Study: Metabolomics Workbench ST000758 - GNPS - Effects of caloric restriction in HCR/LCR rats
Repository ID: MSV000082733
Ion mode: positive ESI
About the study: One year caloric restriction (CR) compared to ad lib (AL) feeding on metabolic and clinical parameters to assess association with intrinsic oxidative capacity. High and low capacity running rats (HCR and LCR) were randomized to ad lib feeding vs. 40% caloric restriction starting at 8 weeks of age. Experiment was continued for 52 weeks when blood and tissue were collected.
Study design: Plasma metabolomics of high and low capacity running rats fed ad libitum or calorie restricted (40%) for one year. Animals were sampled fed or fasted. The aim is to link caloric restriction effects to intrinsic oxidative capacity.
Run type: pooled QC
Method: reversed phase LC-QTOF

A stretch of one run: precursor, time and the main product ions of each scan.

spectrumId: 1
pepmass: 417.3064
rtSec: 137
peaks:
- [400.2348, 14]
- [399.3191, 3]
- [399.2965, 10]
- [375.2347, 20]
- [357.2510, 10]
- [357.2196, 41]
- [354.3399, 13]
- [339.2445, 37]
- [333.2307, 3]
- [315.2442, 19]
- [315.2185, 22]
- [315.2019, 9]
- [314.2130, 12]
- [314.2015, 3]
- [313.2048, 12]
- [300.1656, 3]
- [299.1835, 3]
- [297.1969, 100]
- [296.1962, 51]
- [295.1931, 23]
- [279.2271, 23]
- [205.1975, 7]

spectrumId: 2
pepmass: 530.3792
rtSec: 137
peaks:
- [530.3779, 100]
- [528.6793, 1]
- [471.3029, 38]
- [469.7994, 1]
- [427.2813, 1]
- [347.3135, 5]
- [341.3054, 14]
- [274.2713, 2]
- [131.0082, 1]
- [104.1081, 1]
- [86.0966, 1]

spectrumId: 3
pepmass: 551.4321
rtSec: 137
peaks:
- [551.4323, 100]
- [534.2870, 90]
- [431.1651, 3]
- [414.2000, 5]
- [400.2117, 6]
- [399.2105, 5]
- [313.2048, 49]
- [309.1277, 2]
- [298.1298, 2]
- [297.1307, 2]
- [295.1939, 96]
- [280.1262, 5]
- [279.1240, 3]
- [266.1353, 2]
- [264.1319, 3]
- [238.1689, 6]
- [237.1644, 6]
- [184.0743, 4]
- [134.0709, 2]
- [133.0633, 4]
- [121.0900, 3]
- [120.0883, 12]
- [119.0862, 21]

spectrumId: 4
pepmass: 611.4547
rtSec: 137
peaks:
- [611.4478, 23]
- [594.4824, 33]
- [593.4848, 3]
- [576.4681, 48]
- [575.4649, 3]
- [569.4398, 17]
- [558.4590, 18]
- [552.6147, 3]
- [551.4313, 100]
- [540.4529, 2]
- [524.3741, 11]
- [462.3629, 2]
- [404.3622, 7]
- [373.2242, 4]
- [356.0676, 5]
- [355.2162, 9]
- [331.2162, 6]
- [313.2050, 44]
- [295.1949, 80]
- [280.2350, 8]
- [279.2334, 12]
- [278.2244, 3]
- [277.2199, 3]
- [184.0746, 4]

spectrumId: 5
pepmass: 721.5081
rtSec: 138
peaks:
- [721.5058, 100]
- [690.4414, 12]
- [661.3211, 3]
- [661.2924, 11]
- [601.5035, 5]
- [562.3285, 10]
- [547.3322, 13]
- [546.3668, 3]
- [510.7666, 17]
- [488.2754, 5]
- [483.3479, 10]
- [459.2197, 7]
- [191.1560, 11]
- [184.0741, 16]
- [104.1003, 1]

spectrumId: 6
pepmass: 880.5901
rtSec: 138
peaks:
- [880.5927, 17]
- [820.5673, 18]
- [820.5363, 12]
- [818.5735, 5]
- [623.3539, 3]
- [623.1842, 4]
- [601.5208, 2]
- [548.3026, 41]
- [546.3483, 4]
- [531.2731, 100]
- [411.1793, 3]
- [397.2033, 5]
- [350.3286, 10]
- [333.3013, 5]
- [263.1336, 3]
- [151.0966, 5]
- [119.0862, 4]

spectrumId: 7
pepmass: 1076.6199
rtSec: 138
peaks:
- [820.5595, 43]
- [820.0673, 3]
- [819.5833, 12]
- [819.5587, 26]
- [818.5443, 3]
- [760.5115, 3]
- [546.3500, 100]
- [531.2593, 5]
- [487.2717, 2]

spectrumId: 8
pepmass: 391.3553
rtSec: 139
peaks:
- [391.3565, 26]
- [331.1493, 4]
- [331.0561, 4]
- [279.1594, 7]
- [261.1444, 3]
- [167.0340, 17]
- [149.0225, 100]
- [121.0291, 3]
- [113.1342, 4]
- [71.0875, 3]
- [59.0624, 9]

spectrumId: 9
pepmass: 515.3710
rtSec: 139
peaks:
- [515.3755, 100]
- [498.4239, 3]
- [497.3878, 3]
- [480.4180, 8]
- [462.4121, 12]
- [462.3883, 18]
- [455.1992, 10]
- [455.1754, 8]
- [452.4244, 8]
- [452.4091, 8]
- [444.3875, 12]
- [434.4077, 18]
- [429.2107, 10]
- [411.1671, 25]
- [369.1511, 5]
- [341.3029, 9]
- [292.2614, 2]
- [291.2007, 6]
- [273.1946, 8]
- [273.1783, 4]
- [265.1768, 27]
- [247.1675, 26]
- [181.1575, 5]

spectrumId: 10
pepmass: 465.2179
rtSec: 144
peaks:
- [465.2112, 18]
- [331.1782, 6]
- [331.1463, 100]
- [299.1216, 10]
- [251.1495, 12]
- [237.1681, 11]
- [236.1206, 3]
- [235.1488, 95]
- [234.1409, 5]
- [225.0668, 5]
- [223.1483, 23]
- [223.0682, 3]
- [220.1259, 36]
- [197.0694, 6]
- [119.0789, 4]

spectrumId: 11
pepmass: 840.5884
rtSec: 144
peaks:
- [840.5848, 6]
- [584.3242, 2]
- [562.3274, 5]
- [546.3759, 2]
- [546.3521, 35]
- [544.3580, 5]
- [543.8504, 12]
- [543.3457, 51]
- [530.3945, 2]
- [525.3765, 7]
- [525.3571, 3]
- [524.3719, 100]
- [506.3604, 4]
- [487.2921, 3]
- [487.2750, 2]
- [184.0734, 5]
- [104.1101, 9]

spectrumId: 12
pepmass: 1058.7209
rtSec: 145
peaks:
- [1058.7168, 100]
- [1055.3271, 1]
- [1055.3018, 1]
- [1048.7354, 1]
- [1047.7289, 12]
- [966.5909, 1]
- [797.0377, 1]
- [546.3547, 2]
- [538.3874, 1]
- [527.3776, 1]
- [526.3781, 1]
- [525.3711, 1]
- [524.3699, 6]
- [506.3605, 1]

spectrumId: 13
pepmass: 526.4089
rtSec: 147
peaks:
- [524.6978, 7]
- [508.3654, 73]
- [449.2892, 4]
- [343.3098, 6]
- [186.0773, 31]
- [185.0759, 45]
- [184.0731, 100]
- [125.0000, 6]
- [105.1107, 10]
- [104.1079, 29]
- [86.0974, 5]

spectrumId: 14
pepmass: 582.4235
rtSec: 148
peaks:
- [582.4258, 11]
- [524.3712, 100]
- [506.3608, 6]
- [300.2890, 5]
- [184.0734, 10]
- [104.1080, 2]

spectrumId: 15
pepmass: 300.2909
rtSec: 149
peaks:
- [300.2936, 100]
- [283.2673, 10]
- [283.1783, 12]
- [265.2656, 2]
- [265.2518, 2]
- [265.2070, 1]
- [247.2402, 1]
- [226.2195, 4]
- [188.0063, 4]
- [187.0070, 2]
- [187.0017, 4]
- [130.9358, 8]
- [97.1004, 2]
- [57.0723, 2]

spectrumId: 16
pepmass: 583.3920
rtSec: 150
peaks:
- [583.3856, 57]
- [525.3738, 11]
- [219.1749, 100]
- [203.1424, 2]

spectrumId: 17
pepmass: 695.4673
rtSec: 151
peaks:
- [695.4722, 27]
- [653.4827, 3]
- [653.4430, 3]
- [635.4517, 100]
- [635.3959, 11]
- [635.1805, 4]
- [634.4381, 10]
- [580.5343, 14]
- [562.2964, 3]
- [554.3401, 35]
- [413.2653, 5]
- [230.2472, 2]
- [219.1743, 6]
- [184.0727, 2]
- [104.1092, 2]
- [59.0618, 3]

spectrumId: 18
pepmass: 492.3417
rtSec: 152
peaks:
- [492.3439, 100]
- [490.7732, 1]
- [475.3298, 1]
- [475.3006, 14]
- [457.3701, 1]
- [433.2729, 7]
- [419.2304, 7]
- [363.1716, 10]
- [307.1072, 5]
- [251.0456, 3]
- [181.0251, 1]
- [163.0152, 2]
- [124.9983, 1]
- [86.0976, 2]

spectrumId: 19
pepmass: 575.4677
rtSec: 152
peaks:
- [575.4695, 100]
- [558.2774, 3]
- [557.4557, 42]
- [540.2929, 2]
- [539.4478, 11]
- [533.3356, 2]
- [521.4330, 7]
- [515.3372, 6]
- [515.2427, 2]
- [475.3778, 5]
- [461.3617, 10]
- [459.3585, 4]
- [443.3590, 6]
- [425.3394, 3]
- [417.3874, 3]
- [417.3675, 2]
- [413.3398, 6]
- [407.3277, 5]
- [403.3586, 8]
- [389.3496, 3]
- [323.2789, 6]
- [305.2546, 2]
- [295.2437, 4]
- [295.2209, 3]
- [291.2351, 4]
- [279.2273, 3]
- [277.2194, 4]
- [157.0862, 2]

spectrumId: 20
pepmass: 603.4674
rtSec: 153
peaks:
- [585.4979, 10]
- [483.2009, 5]
- [413.1934, 4]
- [395.1851, 4]
- [339.2188, 37]
- [323.2781, 13]
- [321.2111, 100]
- [305.2587, 2]

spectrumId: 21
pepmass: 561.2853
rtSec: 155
peaks:
- [561.2882, 100]
- [544.4522, 1]
- [544.3946, 5]
- [543.4720, 14]
- [543.3989, 4]
- [525.4772, 10]
- [519.2176, 2]
- [519.1774, 4]
- [501.3253, 2]
- [479.2014, 4]
- [445.4156, 3]
- [441.2894, 2]
- [441.0730, 2]
- [439.1824, 9]
- [419.3880, 5]
- [405.3761, 2]
- [381.2291, 2]
- [321.2455, 5]
- [321.2038, 6]
- [319.1985, 5]
- [293.2517, 3]
- [279.2253, 3]
- [165.1308, 2]
- [133.0643, 2]
- [131.0895, 1]
- [59.0619, 13]

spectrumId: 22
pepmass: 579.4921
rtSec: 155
peaks:
- [579.4905, 100]
- [562.4109, 1]
- [561.4866, 27]
- [544.4624, 2]
- [544.4361, 1]
- [543.4734, 5]
- [543.4582, 2]
- [537.3392, 3]
- [525.4559, 2]
- [525.3867, 3]
- [523.3616, 2]
- [455.1940, 1]
- [433.1663, 1]
- [421.3541, 2]
- [419.3655, 1]
- [419.3484, 1]
- [417.3658, 2]
- [389.3698, 1]
- [377.3762, 1]
- [377.3504, 2]
- [309.2066, 1]
- [301.2364, 1]
- [281.2537, 1]
- [263.2398, 1]
- [185.1190, 2]
- [153.1304, 1]
- [139.1105, 2]
- [119.0857, 1]

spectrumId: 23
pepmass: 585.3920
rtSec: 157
peaks:
- [585.3923, 100]
- [568.4575, 1]
- [568.4452, 1]
- [568.3768, 1]
- [567.5012, 1]
- [550.4540, 2]
- [465.3228, 3]
- [455.2398, 2]
- [372.2369, 1]
- [221.1812, 22]
- [220.1774, 52]
- [219.1745, 50]
- [204.1495, 2]
- [203.1416, 2]
- [163.1098, 1]

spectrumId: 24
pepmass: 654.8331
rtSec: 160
peaks:
- [638.3105, 33]
- [637.3037, 100]
- [582.2469, 12]
- [581.2415, 79]
- [526.1833, 3]
- [525.1798, 27]
- [469.1174, 6]
- [393.0865, 9]
- [337.0242, 10]

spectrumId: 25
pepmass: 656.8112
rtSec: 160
peaks:
- [640.3166, 5]
- [639.3109, 100]
- [638.3073, 3]
- [637.3042, 7]
- [583.2486, 43]
- [582.2449, 11]
- [581.2418, 4]
- [527.1851, 11]
- [526.1820, 5]
- [525.1769, 2]
- [394.0880, 2]
- [337.0240, 2]

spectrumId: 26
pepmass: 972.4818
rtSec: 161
peaks:
- [972.4799, 18]
- [654.3302, 27]
- [638.3096, 4]
- [637.3032, 100]
- [581.2421, 17]
- [525.1779, 3]

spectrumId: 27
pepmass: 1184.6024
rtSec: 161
peaks:
- [1184.6001, 39]
- [654.3317, 2]
- [637.3043, 8]
- [548.3008, 11]
- [531.2739, 100]
- [411.1808, 2]
- [397.2007, 5]
- [119.0856, 3]

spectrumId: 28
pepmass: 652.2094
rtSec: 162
peaks:
- [644.3198, 3]
- [637.3026, 5]
- [635.2850, 100]
- [579.2253, 5]
- [184.0740, 13]

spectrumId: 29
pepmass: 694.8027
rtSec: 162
peaks:
- [694.8021, 38]
- [686.2894, 28]
- [677.5201, 5]
- [677.4911, 3]
- [677.4156, 7]
- [677.3848, 5]
- [676.3854, 2]
- [665.2783, 5]
- [656.2825, 16]
- [654.3228, 6]
- [637.3389, 3]
- [637.3033, 42]
- [634.4435, 15]
- [581.2787, 2]
- [581.2426, 32]
- [579.5344, 100]
- [547.2553, 3]
- [525.2011, 3]
- [525.1768, 8]
- [407.2597, 3]
- [393.0949, 2]
- [374.2300, 2]
- [59.0623, 7]

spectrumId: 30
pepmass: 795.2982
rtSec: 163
peaks:
- [795.2957, 8]
- [753.2816, 30]
- [735.2728, 100]
- [654.3289, 4]
- [638.3069, 3]
- [637.3060, 11]
- [581.2429, 3]
